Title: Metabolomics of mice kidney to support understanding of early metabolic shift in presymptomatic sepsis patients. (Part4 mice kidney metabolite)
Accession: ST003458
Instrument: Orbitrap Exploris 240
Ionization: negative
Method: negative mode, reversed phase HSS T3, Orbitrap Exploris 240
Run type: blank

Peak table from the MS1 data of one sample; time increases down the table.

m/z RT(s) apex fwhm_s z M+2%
393.172 590 2.8e4 10 - -
246.908 590 2.1e4 5 - -
322.889 590 4.9e4 5 - -
288.936 590 4.9e4 96 - -
550.799 590 3.3e4 45 - -
650.867 590 3.2e4 12 - -
383.189 590 2.6e4 5 - -
470.838 591 5.1e4 273 - -
251.852 591 4.1e4 21 - -
342.825 591 4.1e4 14 - -
185.911 591 3.7e4 20 - -
244.884 591 2.9e4 15 - -
611.717 591 2.8e4 5 - -
195.874 591 2.7e4 5 - -
220.896 591 2.4e4 3 - -
520.910 592 4.8e4 216 - -
210.884 592 4.3e4 55 - -
265.148 592 4.2e4 60 - -
231.939 592 2.7e4 5 - -
218.868 592 2.5e4 5 - -
218.860 592 2.5e4 7 - -
622.706 592 2.9e4 8 - -
305.860 592 2.8e4 10 - -
209.919 593 4.0e4 9 - -
159.947 593 3.2e4 8 - -
219.845 593 3.1e4 18 - -
308.864 593 2.5e4 7 - -
175.962 594 6.4e4 11 - -
160.893 594 3.1e4 28 - -
147.935 594 2.5e4 5 - -
519.778 594 2.4e4 8 - -
159.869 594 4.7e4 74 - -
305.870 594 3.7e4 24 - -
172.909 594 3.1e4 7 - -
212.882 594 3.1e4 6 - -
271.893 594 2.9e4 7 - -
178.961 594 2.4e4 6 - -
223.901 595 1.0e5 11 - -
128.950 595 3.0e4 15 - -
679.705 595 2.9e4 10 - -
622.761 595 2.9e4 9 - -
778.710 595 2.5e4 7 - -
201.957 596 5.4e4 32 - -
310.842 596 4.4e4 53 - -
100.929 596 3.6e4 11 - -
210.916 596 3.5e4 11 - -
215.922 596 3.4e4 15 - -
242.839 596 3.1e4 6 - -
198.864 596 5.7e4 40 - -
215.846 596 4.5e4 15 - -
157.863 596 3.7e4 18 - -
462.878 597 6.6e4 11 - -
350.858 597 4.7e4 101 - -
254.891 597 4.2e4 7 - -
205.014 597 3.1e4 15 - -
463.890 597 2.5e4 5 - -
316.874 598 6.1e4 57 - -
657.717 598 3.3e4 3 - -
195.874 598 3.1e4 14 - -
321.872 598 2.9e4 20 - -
217.872 598 2.6e4 9 - -
181.862 598 2.5e4 9 - -
619.016 599 5.0e4 4 - -
222.901 599 4.7e4 67 - -
424.177 599 4.5e4 4 - -
199.900 599 4.2e4 77 - -
485.130 599 3.9e4 7 - -
182.902 599 3.7e4 16 - -
553.118 599 3.5e4 3 - -
236.920 599 3.0e4 5 - -
297.925 599 2.8e4 15 - -
189.858 599 2.7e4 7 - -
475.175 600 5.8e4 6 - -
624.754 600 3.6e4 34 - -
136.906 600 3.1e4 34 - -
543.162 600 5.1e4 3 - -
239.870 600 4.5e4 122 - -
334.907 600 2.6e4 16 - -
200.852 600 2.4e4 6 - -
209.928 600 2.4e4 7 - -
232.840 601 3.6e4 24 - -
248.922 601 2.6e4 7 - -
227.901 602 3.0e4 10 - -
181.907 602 2.5e4 4 - -
322.888 602 4.4e4 13 - -
289.895 602 3.5e4 12 - -
793.690 602 3.3e4 21 - -
100.929 602 3.3e4 5 - -
390.098 603 6.2e4 3 - -
320.067 603 5.5e4 3 - -
473.836 603 5.0e4 44 - -
380.069 603 4.2e4 3 - -
421.842 603 4.2e4 4 - -
370.041 603 3.9e4 3 - -
478.777 603 3.5e4 59 - -
146.884 603 3.5e4 7 - -
244.884 603 3.4e4 3 - -
290.890 603 3.3e4 44 - -
319.890 603 2.5e4 6 - -
306.908 603 2.5e4 7 - -
